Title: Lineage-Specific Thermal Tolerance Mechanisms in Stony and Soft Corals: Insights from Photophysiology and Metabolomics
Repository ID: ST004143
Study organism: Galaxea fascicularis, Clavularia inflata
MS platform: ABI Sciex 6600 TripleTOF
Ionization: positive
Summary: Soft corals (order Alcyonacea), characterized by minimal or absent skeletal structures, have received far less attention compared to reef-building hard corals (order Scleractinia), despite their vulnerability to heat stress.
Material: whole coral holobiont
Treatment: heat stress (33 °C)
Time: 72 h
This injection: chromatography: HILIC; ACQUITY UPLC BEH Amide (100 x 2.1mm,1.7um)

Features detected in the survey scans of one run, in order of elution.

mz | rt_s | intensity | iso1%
830.579 | 136 | 1.7e6 | -
230.248 | 136 | 1.6e6 | -
446.326 | 136 | 1.6e6 | -
74.399 | 136 | 1.2e6 | -
112.051 | 136 | 1.2e6 | -
363.216 | 136 | 1.1e6 | -
565.262 | 136 | 1.1e6 | -
648.209 | 136 | 1.1e6 | -
178.097 | 136 | 9.3e5 | -
212.093 | 136 | 8.9e5 | -
726.567 | 137 | 1.2e7 | 50
194.081 | 137 | 3.1e6 | -
358.368 | 137 | 2.5e6 | -
708.519 | 137 | 1.9e6 | 65
866.587 | 137 | 9.1e5 | -
712.551 | 138 | 6.6e6 | 56
900.549 | 138 | 4.0e6 | -
347.221 | 138 | 2.3e6 | -
724.551 | 138 | 2.1e6 | -
97.619 | 138 | 1.9e6 | -
344.352 | 138 | 1.7e6 | -
72.506 | 138 | 1.4e6 | -
74.063 | 138 | 1.3e6 | -
72.282 | 138 | 1.0e6 | -
549.267 | 138 | 9.8e5 | -
706.560 | 138 | 6.0e6 | 50
708.576 | 138 | 3.9e6 | 52
686.536 | 138 | 3.4e6 | 38
72.730 | 138 | 3.4e6 | -
316.321 | 138 | 2.2e6 | -
711.595 | 138 | 2.1e6 | 59
685.523 | 138 | 1.8e6 | -
737.612 | 138 | 1.6e6 | -
704.546 | 138 | 1.3e6 | -
142.159 | 138 | 1.0e6 | -
768.626 | 138 | 9.7e5 | -
636.521 | 139 | 1.3e7 | 47
96.954 | 139 | 5.8e6 | -
429.420 | 139 | 5.7e6 | -
894.584 | 139 | 5.5e6 | 57
888.597 | 139 | 5.3e6 | 63
97.179 | 139 | 4.7e6 | -
228.268 | 139 | 3.7e6 | -
915.604 | 139 | 2.5e6 | -
914.600 | 139 | 2.3e6 | -
548.394 | 139 | 1.8e6 | -
657.578 | 139 | 1.6e6 | -
150.055 | 139 | 1.6e6 | -
697.523 | 139 | 1.6e6 | -
947.599 | 139 | 1.5e6 | -
908.697 | 139 | 1.5e6 | -
330.337 | 140 | 6.7e6 | 25
682.562 | 140 | 4.9e6 | -
546.379 | 140 | 1.9e6 | -
747.596 | 140 | 1.4e6 | -
166.097 | 140 | 1.3e6 | -
237.196 | 140 | 1.1e6 | -
661.525 | 140 | 1.1e6 | -
88.512 | 140 | 5.8e6 | -
684.573 | 140 | 4.6e6 | 49
689.555 | 140 | 4.0e6 | -
284.295 | 140 | 3.9e6 | -
500.395 | 140 | 3.9e6 | 45
684.520 | 140 | 3.6e6 | -
822.634 | 140 | 2.4e6 | -
950.742 | 140 | 1.5e6 | -
884.694 | 140 | 1.4e6 | -
71.284 | 140 | 1.2e6 | -
156.149 | 141 | 1.1e7 | -
86.956 | 141 | 6.0e6 | -
824.651 | 141 | 4.2e6 | 63
86.097 | 141 | 2.3e6 | -
522.379 | 141 | 2.2e6 | -
688.492 | 141 | 2.1e6 | -
948.727 | 141 | 2.0e6 | -
611.507 | 141 | 1.9e6 | -
312.326 | 141 | 1.9e6 | -
620.488 | 141 | 1.5e6 | -
643.560 | 141 | 1.4e6 | -
107.060 | 141 | 1.0e6 | -
807.609 | 142 | 5.7e6 | 119
88.737 | 142 | 5.4e6 | -
801.098 | 142 | 4.6e6 | -
656.545 | 142 | 4.4e6 | 50
85.511 | 142 | 3.9e6 | -
816.095 | 142 | 3.4e6 | -
759.529 | 142 | 2.9e6 | -
88.290 | 142 | 2.9e6 | -
838.624 | 142 | 2.7e6 | -
417.787 | 142 | 2.7e6 | -
375.260 | 142 | 2.6e6 | -
806.604 | 142 | 2.1e6 | -
809.106 | 142 | 2.1e6 | -
90.956 | 142 | 1.6e6 | -
85.399 | 142 | 1.2e7 | -
826.619 | 142 | 1.1e7 | 45
86.957 | 142 | 1.1e7 | -
804.583 | 142 | 6.7e6 | 66
792.585 | 142 | 6.6e6 | 77
89.179 | 142 | 5.7e6 | -
87.068 | 142 | 4.5e6 | -
904.592 | 142 | 4.2e6 | 67
834.576 | 142 | 4.1e6 | 46
611.540 | 142 | 3.5e6 | -
878.611 | 142 | 3.4e6 | 66
794.092 | 142 | 3.3e6 | -
808.581 | 142 | 3.3e6 | 80
128.143 | 142 | 2.8e6 | -
418.289 | 142 | 2.3e6 | -
292.181 | 142 | 2.1e6 | -
739.547 | 142 | 1.9e6 | -
87.179 | 142 | 1.3e6 | -
85.051 | 142 | 1.2e6 | -
778.653 | 142 | 1.2e6 | -
628.542 | 143 | 8.9e6 | 17
576.389 | 143 | 7.9e6 | -
85.511 | 143 | 6.4e6 | -
814.623 | 143 | 5.0e6 | -
806.565 | 143 | 4.8e6 | 40
361.273 | 143 | 2.6e6 | -
132.102 | 143 | 2.2e6 | -
392.292 | 143 | 1.8e6 | -
85.622 | 143 | 1.7e6 | -
88.076 | 143 | 9.6e5 | -
810.097 | 144 | 3.9e6 | -
89.291 | 144 | 2.3e6 | -
672.520 | 144 | 2.2e6 | -
763.512 | 144 | 2.2e6 | -
630.419 | 144 | 1.4e6 | -
200.404 | 144 | 1.3e6 | -
151.098 | 144 | 1.1e6 | -
286.310 | 144 | 9.9e6 | 21
801.682 | 144 | 5.7e6 | -
754.568 | 144 | 4.9e6 | 36
74.060 | 144 | 4.3e6 | -
790.617 | 144 | 3.9e6 | 62
496.363 | 144 | 3.9e6 | -
738.543 | 144 | 2.8e6 | -
780.551 | 144 | 2.7e6 | -
200.153 | 144 | 2.2e6 | -
886.585 | 144 | 1.1e6 | -
786.587 | 145 | 6.2e6 | 49
474.379 | 145 | 5.2e6 | 30
88.112 | 145 | 3.5e6 | -
636.496 | 145 | 2.7e6 | -
750.621 | 145 | 1.8e6 | -
613.554 | 145 | 1.5e6 | -
878.565 | 145 | 1.4e6 | -
403.772 | 145 | 1.4e6 | -
598.504 | 146 | 7.8e6 | 44
744.582 | 146 | 5.2e6 | 53
770.556 | 146 | 3.2e6 | 50
788.603 | 146 | 2.9e6 | -
494.348 | 146 | 2.7e6 | -
602.478 | 146 | 1.6e6 | -
123.067 | 146 | 1.5e6 | -
198.123 | 146 | 1.3e6 | -
334.295 | 146 | 1.1e6 | -
758.566 | 146 | 8.5e5 | -
782.567 | 146 | 5.9e6 | 50
297.185 | 146 | 4.6e6 | -
889.603 | 146 | 3.7e6 | -
316.321 | 146 | 3.5e6 | -
862.570 | 146 | 3.3e6 | -
760.575 | 146 | 3.2e6 | -
141.139 | 146 | 2.0e6 | -
154.061 | 146 | 1.7e6 | -
490.280 | 146 | 1.7e6 | -
137.082 | 146 | 1.6e6 | -
91.054 | 146 | 1.5e6 | -
299.200 | 146 | 1.5e6 | -
472.363 | 146 | 1.4e6 | -
740.558 | 146 | 1.3e6 | -
748.571 | 147 | 6.5e6 | 42
750.580 | 147 | 2.4e6 | -
831.587 | 147 | 1.9e6 | -
866.586 | 147 | 1.3e6 | -
164.082 | 147 | 1.1e6 | -
739.627 | 147 | 9.1e5 | -
738.661 | 148 | 5.2e6 | 47
115.123 | 148 | 4.4e6 | -
446.347 | 148 | 4.1e6 | -
242.284 | 148 | 1.8e6 | -
711.596 | 148 | 1.2e6 | -
225.123 | 148 | 1.2e6 | -
726.623 | 148 | 1.1e6 | -
363.216 | 148 | 9.5e5 | -
750.539 | 148 | 5.9e6 | 41
786.660 | 148 | 4.5e6 | 49
342.206 | 148 | 4.1e6 | -
784.646 | 148 | 3.4e6 | 74
864.569 | 148 | 2.8e6 | 43
725.648 | 148 | 2.1e6 | -
565.262 | 148 | 1.9e6 | -
824.580 | 148 | 1.7e6 | -
81.402 | 148 | 1.5e6 | -
137.107 | 148 | 1.4e6 | -
966.578 | 148 | 1.2e6 | -
161.107 | 148 | 9.8e5 | -
448.342 | 149 | 1.1e7 | 29
